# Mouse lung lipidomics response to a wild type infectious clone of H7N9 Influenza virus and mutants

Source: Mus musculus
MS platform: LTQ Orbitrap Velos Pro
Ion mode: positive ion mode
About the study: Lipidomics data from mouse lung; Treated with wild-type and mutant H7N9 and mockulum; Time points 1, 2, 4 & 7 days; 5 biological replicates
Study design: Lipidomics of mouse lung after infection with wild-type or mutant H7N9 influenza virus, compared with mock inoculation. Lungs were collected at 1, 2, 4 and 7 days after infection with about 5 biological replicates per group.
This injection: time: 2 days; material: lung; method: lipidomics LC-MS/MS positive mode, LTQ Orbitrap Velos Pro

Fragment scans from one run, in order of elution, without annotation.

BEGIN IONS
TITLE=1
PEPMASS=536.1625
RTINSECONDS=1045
299.0606 100
281.0500 71
149.0443 59
415.0349 32
344.9749 30
359.0272 16
167.0547 15
221.0835 13
223.0625 10
341.0164 9
184.0724 8
326.9643 7
239.0940 6
225.0416 5
104.1068 4
417.8550 3
147.0653 3
355.0675 3
271.9815 3
476.8704 2
283.0286 2
100.1119 2
173.0811 1
358.8447 1
END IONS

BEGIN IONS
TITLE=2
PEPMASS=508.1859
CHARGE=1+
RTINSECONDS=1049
367.2825 100
223.0628 25
299.0609 18
355.0682 17
281.0508 12
297.0788 5
184.0724 5
339.2849 4
225.0422 4
149.0443 3
95.0850 3
285.0077 3
308.2967 3
121.1014 3
100.0274 2
402.1064 2
132.1685 2
279.0092 2
403.3644 2
431.2253 2
99.9214 2
370.4504 2
101.0569 2
194.1205 2
134.1623 2
END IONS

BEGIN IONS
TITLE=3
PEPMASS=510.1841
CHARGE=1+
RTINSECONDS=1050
184.0724 100
104.1066 21
492.3414 3
223.0634 3
225.0590 3
369.2868 3
255.2296 2
301.0622 2
387.1933 2
465.1772 2
357.0652 2
347.2916 1
331.1277 1
100.1108 1
365.3849 1
308.3465 1
366.1241 1
224.0615 1
218.2701 1
202.7964 1
225.1653 1
265.7164 1
END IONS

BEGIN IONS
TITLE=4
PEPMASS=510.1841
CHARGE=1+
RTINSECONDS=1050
465.0277 100
447.0788 63
373.0981 30
492.3810 24
184.0109 16
299.0232 9
223.0335 6
225.0167 6
148.9684 6
372.1474 5
371.0898 5
166.9337 5
465.7425 5
297.0911 5
463.7276 4
150.9482 3
369.3833 3
491.3702 3
493.3852 2
298.0776 2
169.0435 2
462.5656 2
224.1297 2
448.0984 2
283.1662 1
168.0482 1
445.3188 1
243.0503 1
END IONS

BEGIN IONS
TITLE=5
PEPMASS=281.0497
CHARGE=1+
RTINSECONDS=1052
263.2470 100
245.2395 29
221.0617 20
264.2094 17
246.2136 8
223.2093 7
123.0687 6
239.2199 5
179.1685 4
163.1894 3
121.1339 3
165.1646 3
151.1448 3
105.0903 3
97.1281 3
169.1323 2
189.2398 2
181.1582 2
238.2256 2
211.2537 2
139.0706 2
147.1109 2
185.2297 2
197.1302 2
193.1910 2
249.2876 2
155.1636 2
137.0424 2
END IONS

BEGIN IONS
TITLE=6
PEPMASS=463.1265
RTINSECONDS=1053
446.1808 100
444.3883 11
419.3511 9
297.0789 8
407.1819 7
420.3592 7
418.3695 4
403.3342 3
447.0572 3
402.6706 3
381.2870 3
308.3064 2
333.2912 2
400.3624 2
404.4405 2
417.5084 2
427.4536 2
405.2795 2
97.0686 2
373.4123 2
349.2852 2
197.0048 1
154.9877 1
454.1032 1
135.1378 1
431.2535 1
369.0358 1
309.3708 1
END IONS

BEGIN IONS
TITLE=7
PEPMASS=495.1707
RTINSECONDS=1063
195.0228 100
289.0046 79
147.0199 41
142.9920 30
495.1702 26
209.0384 21
165.0303 13
211.0176 12
225.0332 11
243.0441 5
99.0259 4
184.0721 3
127.0149 3
124.9815 2
258.9935 2
161.0354 2
213.0338 1
207.0232 1
104.1066 1
END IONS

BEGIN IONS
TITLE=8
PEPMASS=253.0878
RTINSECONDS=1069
235.1585 100
211.0217 53
195.0920 36
217.2353 31
193.0631 10
207.1879 9
169.1007 8
175.0328 5
127.0722 5
225.2678 5
123.1369 4
197.2106 4
165.1475 4
208.1081 4
141.1134 4
167.1720 3
209.1315 3
137.1605 3
191.2007 3
151.0972 3
177.0955 3
236.1232 2
113.0655 2
179.2006 2
111.1441 2
211.9229 2
147.0607 2
200.0136 1
END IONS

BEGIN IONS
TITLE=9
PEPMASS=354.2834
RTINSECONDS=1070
103.0734 100
175.0566 71
337.2524 33
266.9922 14
336.3781 12
309.2200 5
294.0748 3
313.1660 2
319.2899 2
337.8898 2
295.0394 1
END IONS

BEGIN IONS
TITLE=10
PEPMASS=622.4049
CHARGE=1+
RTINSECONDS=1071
183.9810 100
496.3734 24
604.3745 15
481.3683 3
605.4745 3
577.3851 3
437.3060 3
562.4139 2
579.3208 2
559.4088 2
502.2026 2
566.3226 2
524.3600 2
541.4009 2
586.6447 1
478.4259 1
405.3901 1
439.3789 1
END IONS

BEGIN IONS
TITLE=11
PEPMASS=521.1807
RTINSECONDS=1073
503.3348 100
502.4460 69
184.0818 24
476.3655 24
475.3746 22
504.2557 17
489.3974 13
513.1901 13
458.2624 13
459.4256 12
463.2629 11
488.2785 10
477.4620 10
460.4793 10
461.2383 10
313.2872 9
512.2256 9
505.1395 7
464.8188 7
445.0936 7
307.2592 6
395.2536 6
393.8321 5
377.3186 5
406.2879 5
269.2017 5
447.4930 5
457.2834 5
END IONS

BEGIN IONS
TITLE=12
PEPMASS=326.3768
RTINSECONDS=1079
326.3759 100
251.0102 15
308.1752 12
309.2451 9
281.2404 7
284.2007 5
163.1246 4
268.1216 2
175.0344 2
290.2882 2
263.0725 2
266.1685 1
183.1442 1
291.1249 1
252.0357 1
297.2649 1
298.7343 1
195.1778 1
285.2719 1
249.1986 1
279.1944 1
270.2074 1
215.1008 1
170.1699 1
267.3010 1
248.1815 1
223.0540 1
END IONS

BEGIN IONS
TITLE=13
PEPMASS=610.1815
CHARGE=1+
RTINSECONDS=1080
355.0684 100
285.0085 30
221.0833 26
299.0604 19
149.0442 17
281.0499 14
239.0938 13
400.9830 11
415.0347 9
100.1118 8
184.0724 8
418.9933 7
425.3242 6
344.9752 5
167.0544 4
266.9975 3
225.0401 2
489.0485 2
326.9662 1
373.0788 1
339.0350 1
359.0324 1
END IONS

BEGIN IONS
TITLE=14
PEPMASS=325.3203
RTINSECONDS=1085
307.2520 100
280.2747 42
267.2353 14
289.3323 13
265.2155 12
293.3163 10
279.2372 9
137.1204 8
308.2704 7
251.2164 6
225.2575 6
269.1949 5
193.1612 5
123.1322 5
284.1352 5
183.1368 5
241.1874 5
197.1944 4
151.1606 4
249.1107 4
207.1829 4
161.0576 4
179.0489 4
237.2558 4
243.1508 3
185.0566 3
281.2395 3
139.0082 3
END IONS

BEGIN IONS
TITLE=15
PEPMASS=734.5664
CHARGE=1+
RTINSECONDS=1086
183.9843 100
549.5338 17
716.5256 10
699.5076 6
702.5101 3
717.4100 2
689.5018 2
185.0315 2
671.6261 2
636.6676 2
496.3587 2
593.2593 1
690.5135 1
550.4308 1
466.4459 1
341.2910 1
594.3800 1
704.3361 1
478.3796 1
698.5057 1
634.6565 1
END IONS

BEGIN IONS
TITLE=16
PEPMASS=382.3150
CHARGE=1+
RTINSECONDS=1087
103.0625 100
364.3011 70
175.1495 48
337.1171 32
365.2400 24
323.2240 9
346.2578 8
319.2878 8
347.4146 8
324.2614 6
340.2349 5
123.0869 5
284.2911 4
269.2451 4
138.0928 4
240.2087 4
251.1281 4
322.2791 3
294.3001 3
222.2306 3
283.0565 3
348.4107 3
152.0458 3
290.3021 2
293.1975 2
252.2629 2
308.2626 2
87.0531 2
END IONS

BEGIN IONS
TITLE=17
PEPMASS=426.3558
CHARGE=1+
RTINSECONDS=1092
367.2841 100
426.3502 84
381.3245 30
265.2242 24
297.1833 21
283.1651 18
311.1902 17
269.1479 17
255.0839 12
247.2653 10
408.2444 9
241.1167 8
409.4020 7
325.2212 5
157.0982 4
363.2900 4
227.1190 4
368.1658 3
366.1419 3
181.0042 3
163.0820 3
167.1451 3
213.1521 3
209.1784 2
144.0098 2
195.1050 2
199.1519 2
177.1944 2
END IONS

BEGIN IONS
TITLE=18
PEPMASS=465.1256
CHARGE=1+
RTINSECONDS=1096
331.1289 100
377.0896 32
213.0515 27
433.1516 25
175.0148 24
117.0097 19
259.0121 18
179.0458 16
147.0199 13
181.0254 13
387.1934 13
257.0311 12
195.0416 12
321.0273 11
193.0607 10
258.0330 10
275.0665 10
259.0388 9
409.1179 9
165.0302 8
161.0351 8
112.9996 7
95.0847 7
231.0757 6
149.0359 6
343.1930 6
163.0517 6
127.1710 5
END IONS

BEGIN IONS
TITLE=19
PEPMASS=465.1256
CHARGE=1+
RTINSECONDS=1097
433.1426 100
409.1316 90
387.1729 55
447.3630 47
448.1693 45
258.9432 31
256.9729 27
420.2591 25
258.0625 21
419.3686 16
446.4085 12
429.2992 9
113.0581 9
213.0479 7
344.2083 7
409.7388 6
432.2570 5
377.1427 5
343.2018 5
347.0522 4
405.2123 4
402.2988 4
349.2344 4
255.1078 3
244.0811 3
171.1166 3
178.9366 3
379.0838 3
END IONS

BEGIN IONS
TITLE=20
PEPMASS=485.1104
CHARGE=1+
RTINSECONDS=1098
467.3496 100
439.2918 46
422.3372 42
440.4397 31
421.4066 17
425.3140 16
427.3929 16
449.3841 13
468.4031 12
349.3201 8
181.1028 8
204.1291 8
385.3785 7
341.0522 6
345.3234 6
411.2449 5
442.9658 5
397.3459 5
386.7055 5
313.2935 5
404.3854 5
369.3680 4
362.2865 4
367.2063 4
423.3243 4
320.2543 4
391.0511 4
405.3801 4
END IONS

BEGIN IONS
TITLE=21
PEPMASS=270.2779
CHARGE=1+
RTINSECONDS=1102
158.1070 100
252.2168 83
253.2825 36
238.2054 21
217.2518 12
234.2651 12
228.2871 9
216.2753 6
235.2805 5
261.2377 5
211.1936 5
225.1488 4
200.1711 3
141.1284 3
181.2167 3
207.2494 3
97.0982 3
185.1368 3
123.0610 3
210.2347 2
125.1123 2
224.1379 2
114.1548 2
153.1166 2
154.1404 2
243.0776 2
195.2192 2
241.2476 2
END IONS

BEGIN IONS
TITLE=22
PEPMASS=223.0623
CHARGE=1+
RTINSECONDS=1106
177.0150 100
205.0923 83
206.9858 67
187.1294 12
123.1026 12
163.0985 10
147.0986 8
179.1407 8
181.0357 7
165.0442 7
109.1366 6
121.0410 4
149.0876 4
133.1708 4
141.0851 3
151.0527 3
162.1221 3
95.0888 2
97.1071 2
195.1237 2
182.0510 2
111.0266 1
153.0057 1
125.0062 1
177.8632 1
192.8597 1
159.0408 1
END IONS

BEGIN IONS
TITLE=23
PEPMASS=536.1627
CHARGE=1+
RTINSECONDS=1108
299.0605 100
281.0499 72
149.0442 56
173.0799 49
415.0349 44
344.9749 25
184.0724 18
359.0267 16
167.0546 13
364.2595 11
223.0624 10
221.0834 10
341.0164 10
266.2829 7
99.0436 6
239.0937 5
476.8691 5
417.8554 4
326.9653 4
225.0421 4
129.0539 3
147.0648 3
355.0670 2
100.1119 2
283.0278 2
297.0803 2
503.1074 2
320.9188 1
END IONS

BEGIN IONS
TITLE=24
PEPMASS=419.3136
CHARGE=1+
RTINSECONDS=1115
266.2284 100
275.0754 58
127.0193 38
401.2298 31
293.1697 19
85.1021 12
265.1915 10
374.2386 9
402.2003 9
148.9159 8
363.2366 5
361.1631 4
266.9367 4
331.2733 3
289.0679 3
375.2479 3
373.1849 3
356.2664 3
384.0655 3
261.0960 3
383.2202 3
359.1623 2
377.2481 2
410.7827 2
343.1095 2
387.1874 2
167.0000 2
360.3786 2
END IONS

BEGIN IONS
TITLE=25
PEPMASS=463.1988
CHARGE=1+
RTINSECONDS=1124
257.0328 100
193.0614 47
463.1971 35
163.0514 19
161.0358 12
179.0457 10
177.0666 10
211.0718 9
420.2530 6
419.2457 5
165.0664 4
197.0552 3
360.0298 3
243.0158 3
385.2416 2
100.1119 2
160.8648 2
431.1682 2
297.1230 2
201.8336 2
197.0219 2
168.7945 2
98.9560 2
101.9008 2
132.0051 2
234.1361 2
96.8588 2
208.9006 2
END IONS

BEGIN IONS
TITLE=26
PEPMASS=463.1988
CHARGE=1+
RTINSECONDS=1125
446.1395 100
257.0374 49
445.4965 34
407.2469 8
419.2969 7
403.4763 6
297.1843 6
444.3189 5
400.3401 4
446.9933 4
427.5005 4
420.2964 4
192.9925 4
418.3335 3
179.0732 3
405.3363 3
402.3581 3
401.3195 3
242.9613 3
404.6622 2
197.0798 2
257.9287 2
177.1119 2
399.3264 2
431.1678 2
430.2264 2
454.8889 2
333.2533 1
END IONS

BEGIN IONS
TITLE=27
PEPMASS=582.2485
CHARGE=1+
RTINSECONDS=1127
433.1516 100
377.0896 62
321.0273 14
244.9965 6
184.0725 4
481.1266 2
167.9791 2
147.0200 2
421.2084 2
537.1891 1
210.8821 1
268.8872 1
END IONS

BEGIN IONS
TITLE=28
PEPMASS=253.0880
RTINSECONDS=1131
235.1421 100
211.0147 61
195.0592 35
217.1521 18
193.0882 16
207.2435 12
197.1516 10
236.2148 9
165.1780 6
169.0670 5
175.0576 4
95.1206 3
225.2258 3
135.0755 3
111.1415 3
209.0664 3
157.1150 2
219.2031 2
224.1470 2
211.7609 2
210.0493 2
161.1424 2
182.0362 2
189.1260 2
141.1467 1
139.1361 1
153.0885 1
155.1198 1
END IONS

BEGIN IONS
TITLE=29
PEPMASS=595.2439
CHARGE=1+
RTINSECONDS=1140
577.4229 100
184.0218 39
534.9661 33
537.2610 30
195.0280 27
578.3148 26
576.5494 24
465.2650 22
532.6127 21
586.4826 19
535.5950 17
559.3423 15
549.6191 13
550.4398 12
355.2053 12
497.4168 12
488.2897 11
521.5231 11
297.0153 11
434.9492 10
377.2797 9
533.4112 9
357.3533 9
401.2212 9
455.4623 9
481.3567 8
337.4025 7
454.3486 7
END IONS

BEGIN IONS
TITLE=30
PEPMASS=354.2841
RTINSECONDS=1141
103.0337 100
175.0193 79
337.2220 35
266.9669 21
336.2421 11
309.2103 4
313.0135 2
284.1135 2
294.1830 2
285.1023 2
319.2578 1
339.0136 1
311.9880 1
296.2855 1
END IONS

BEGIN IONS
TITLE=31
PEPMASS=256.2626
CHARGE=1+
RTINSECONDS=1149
238.1829 100
239.1920 87
220.1997 16
196.2293 15
171.0736 10
97.0568 9
229.2432 9
123.1443 9
153.1111 8
213.2569 7
214.0541 6
212.1530 6
157.1715 6
182.1223 6
121.1271 5
162.0467 5
194.1125 5
95.0436 4
211.0365 4
196.9366 4
227.0299 4
181.0306 4
215.0259 4
71.0253 4
142.1167 4
210.2337 4
179.2160 3
151.1606 3
END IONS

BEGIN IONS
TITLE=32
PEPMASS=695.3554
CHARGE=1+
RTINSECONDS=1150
677.4579 100
510.4844 84
184.0593 61
635.6381 46
631.6298 41
597.5769 34
551.4818 29
632.6122 27
678.4750 25
676.5457 24
662.6972 22
639.2228 21
634.8633 20
509.5811 18
637.4427 17
651.3663 17
195.0338 16
447.1950 15
660.5333 15
663.6083 14
313.3465 14
608.4471 14
650.4413 14
565.5186 13
571.5927 13
659.5166 13
521.4897 13
575.5117 13
END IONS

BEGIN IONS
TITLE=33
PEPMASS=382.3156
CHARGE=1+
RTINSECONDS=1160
103.0689 100
175.0938 52
364.2824 48
337.2740 20
365.3508 10
346.3181 10
336.4133 8
322.2375 8
323.2323 7
319.3782 5
324.0964 4
338.8499 4
234.0167 3
307.2135 2
268.2473 2
289.1808 2
284.3190 2
301.1518 2
341.2915 2
279.9791 2
321.1921 2
340.2232 2
238.0936 2
335.3345 2
151.1220 2
194.2094 2
213.2322 2
348.0821 2
END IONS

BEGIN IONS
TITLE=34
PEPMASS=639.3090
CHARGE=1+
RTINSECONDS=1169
583.2461 100
527.1830 32
582.2436 19
526.1800 15
639.3072 13
394.0877 8
395.0891 6
525.1666 5
393.0860 5
337.0226 4
471.1203 3
338.0263 3
339.0276 3
470.1210 2
469.0894 1
END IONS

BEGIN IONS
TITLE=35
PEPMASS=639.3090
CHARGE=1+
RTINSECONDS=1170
582.3378 100
583.2442 73
581.4034 14
584.0124 4
526.2278 4
527.2419 2
END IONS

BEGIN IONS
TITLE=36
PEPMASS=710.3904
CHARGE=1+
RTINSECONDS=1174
692.2714 100
637.2814 69
525.4831 50
693.3986 30
650.1201 27
647.5917 26
678.5244 18
623.2228 17
184.1624 16
665.5771 15
629.3646 14
701.1642 13
461.4527 13
426.1035 13
652.3831 12
651.3669 11
674.5643 11
577.7416 9
612.5205 9
601.5363 9
510.9799 8
503.4631 8
477.4353 8
431.2696 8
293.1625 7
497.6756 7
569.6328 7
619.4312 7
END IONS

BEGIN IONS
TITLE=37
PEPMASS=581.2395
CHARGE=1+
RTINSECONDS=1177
525.1791 100
581.2414 90
393.0858 65
337.0234 54
469.1167 33
526.1832 21
239.0464 11
147.1166 11
394.0892 8
470.1203 5
295.1090 5
338.0269 5
413.0545 3
189.1636 2
227.0463 2
283.1090 2
133.1010 1
351.1717 1
161.1321 1
141.0698 1
163.0152 1
END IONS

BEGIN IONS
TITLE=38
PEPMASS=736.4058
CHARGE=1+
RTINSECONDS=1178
184.0782 100
637.4421 95
551.5245 64
718.5756 55
185.0924 20
719.2924 20
678.4894 20
638.5424 16
704.5249 15
717.8733 13
700.6073 9
595.4703 7
552.6569 7
620.5322 6
705.8041 6
695.3795 6
676.9590 5
449.0544 5
605.4836 5
569.6160 5
606.3988 4
660.5426 4
515.3628 4
549.6963 4
641.5739 4
604.5614 4
686.7279 3
186.0914 3
END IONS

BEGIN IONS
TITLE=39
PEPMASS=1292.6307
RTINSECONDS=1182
974.7202 100
1232.9768 52
656.8824 43
775.7463 38
1292.6290 36
990.6156 30
402.3352 29
835.8323 25
1176.3566 24
1274.9175 23
1070.8884 21
1236.6355 19
384.2969 18
986.7323 16
962.1014 15
653.5335 15
1153.6310 13
646.2862 13
1229.7847 10
1087.2249 9
1012.0803 9
1106.7804 7
1074.9254 5
END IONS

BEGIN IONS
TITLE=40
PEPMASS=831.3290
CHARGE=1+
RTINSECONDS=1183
194.9366 100
813.6069 21
645.6243 18
646.6443 14
743.5938 8
812.6760 8
771.4673 6
744.6995 4
726.7368 3
799.4656 3
184.0776 3
689.6271 3
814.6313 3
786.4955 2
794.6761 2
732.6124 2
590.4744 2
441.3037 2
785.6024 2
699.6276 2
340.3091 2
657.3805 2
659.6169 1
745.6976 1
512.8702 1
768.5387 1
695.4379 1
691.6486 1
END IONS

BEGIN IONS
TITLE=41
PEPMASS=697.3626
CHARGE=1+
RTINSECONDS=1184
637.3613 100
599.5770 19
679.5314 13
512.4291 12
638.2568 10
639.3849 7
652.2635 6
616.4482 5
573.7480 5
610.1274 4
653.6233 4
636.4331 4
669.8314 3
680.4428 3
411.3417 3
659.5256 3
533.2783 3
612.5404 3
678.9308 3
567.4287 3
577.5164 2
605.3310 2
655.1391 2
665.3554 2
449.3902 2
437.3915 2
549.4680 2
511.4367 2
END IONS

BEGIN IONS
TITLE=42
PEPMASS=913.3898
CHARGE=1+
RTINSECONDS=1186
895.5979 100
826.6731 70
728.7092 48
832.4312 25
853.6602 24
825.7648 21
625.8364 20
877.2139 20
481.3461 18
792.3905 17
698.7258 17
894.9286 15
470.4203 14
808.5110 13
789.4310 13
850.4052 13
727.5502 12
872.8284 12
341.2662 12
791.6057 11
828.6239 11
279.8107 11
793.7092 11
631.3038 11
896.7581 10
814.8817 10
659.5090 9
893.5442 9
END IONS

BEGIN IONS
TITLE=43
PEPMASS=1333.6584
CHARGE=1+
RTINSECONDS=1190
1219.4006 100
1316.1362 62
1197.7280 62
661.5203 50
368.1454 47
1233.2200 45
1095.7975 44
1117.2964 42
1188.7783 41
519.3174 36
976.0765 34
489.3777 33
1229.2545 31
681.5240 29
660.5544 29
1248.6545 29
1165.0825 27
1019.6293 26
300.9120 26
824.2751 23
546.6196 22
1013.8024 21
756.3456 20
637.4503 17
957.7020 15
697.3492 15
707.4655 11
851.8821 10
END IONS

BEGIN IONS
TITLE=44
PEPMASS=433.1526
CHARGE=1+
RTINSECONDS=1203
433.1522 100
98.9839 36
244.9966 25
377.0892 19
147.1163 16
321.0275 11
223.0510 6
210.9491 5
215.1421 5
279.1136 5
271.2046 4
159.0796 4
208.9523 4
163.0150 3
226.9862 2
189.1631 2
151.0149 2
161.1315 2
215.0821 1
241.0609 1
91.0543 1
181.0253 1
353.1872 1
313.2750 1
193.0404 1
335.1745 1
133.0999 1
260.9893 1
END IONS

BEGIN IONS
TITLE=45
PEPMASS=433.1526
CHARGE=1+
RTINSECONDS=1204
335.1895 100
377.1064 84
321.0054 44
279.1859 31
322.9347 20
271.2070 15
415.3097 12
215.1694 9
223.0974 7
244.9664 7
370.2685 6
211.0242 5
127.0990 5
378.0956 5
318.9429 5
289.1592 4
416.2427 4
375.3771 4
388.2289 4
275.2063 3
345.3474 3
141.1410 3
369.2877 3
321.9670 3
209.0567 2
387.1060 2
243.1635 2
269.0699 2
END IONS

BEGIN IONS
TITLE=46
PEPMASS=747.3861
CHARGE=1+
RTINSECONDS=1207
729.1488 100
649.6312 100
729.8015 95
606.6415 58
184.0847 51
715.2642 45
689.5575 43
463.3534 41
562.4944 39
687.4716 36
730.6490 35
712.3035 33
691.3536 29
735.8147 29
465.2167 27
603.3932 26
660.5569 25
686.7452 23
617.5686 22
719.2982 21
663.2372 21
704.6675 20
711.5631 18
688.5883 18
442.3837 17
662.3926 17
568.8890 16
631.7801 16
END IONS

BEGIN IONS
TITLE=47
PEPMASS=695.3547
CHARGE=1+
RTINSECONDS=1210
677.4817 100
621.4042 86
597.6322 29
676.6554 23
551.5490 18
686.6491 16
622.3184 16
184.0361 15
637.2259 15
428.2585 14
386.9073 14
595.6463 13
415.7512 13
175.1088 12
634.7648 12
510.4259 12
270.6973 12
640.4422 11
593.4077 11
639.3365 10
649.5400 10
194.9950 10
532.5936 10
435.2329 9
579.3870 9
329.3292 9
663.4384 9
424.2965 9
END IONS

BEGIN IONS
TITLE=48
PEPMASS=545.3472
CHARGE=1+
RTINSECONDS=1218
527.2900 100
487.3372 47
528.3198 28
500.4090 23
485.2448 18
482.3818 16
471.4260 14
488.5521 14
501.3812 12
486.2938 11
341.3703 9
509.3701 8
427.2032 8
447.3785 8
397.3271 8
522.5386 8
307.2823 8
457.2337 7
239.0005 7
440.3979 6
464.4958 6
445.9016 5
308.2578 5
441.3834 5
286.2303 5
256.1240 5
281.1453 5
469.3951 5
END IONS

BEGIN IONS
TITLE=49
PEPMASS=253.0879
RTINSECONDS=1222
235.1612 100
211.0045 81
195.0458 54
217.1543 18
193.0806 11
197.1984 10
235.8034 8
225.1488 5
175.0260 5
177.0336 4
169.0498 4
127.0429 3
135.1048 3
161.2095 3
209.1000 3
225.9855 3
212.0273 3
143.0212 3
181.1161 3
167.1450 3
137.0784 3
234.1210 2
220.0649 2
183.1567 2
97.1043 2
147.1797 2
123.1562 2
165.2138 2
END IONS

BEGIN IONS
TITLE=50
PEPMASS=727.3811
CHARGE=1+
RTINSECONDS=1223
669.3272 100
613.2660 83
369.1814 34
557.2101 16
219.1725 9
232.0626 7
525.1769 6
301.3505 6
406.9689 6
693.6488 6
684.6460 6
191.1702 6
438.0005 6
642.6945 6
216.9509 5
367.6689 5
284.8629 5
353.7060 5
291.9522 5
102.0299 5
END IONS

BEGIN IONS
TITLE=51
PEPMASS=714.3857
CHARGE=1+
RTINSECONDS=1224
613.2668 100
669.3292 98
369.1814 54
557.2043 32
313.1188 11
283.1082 5
181.0252 4
245.0927 3
339.1711 2
383.1966 2
353.1871 1
501.1426 1
283.2620 1
END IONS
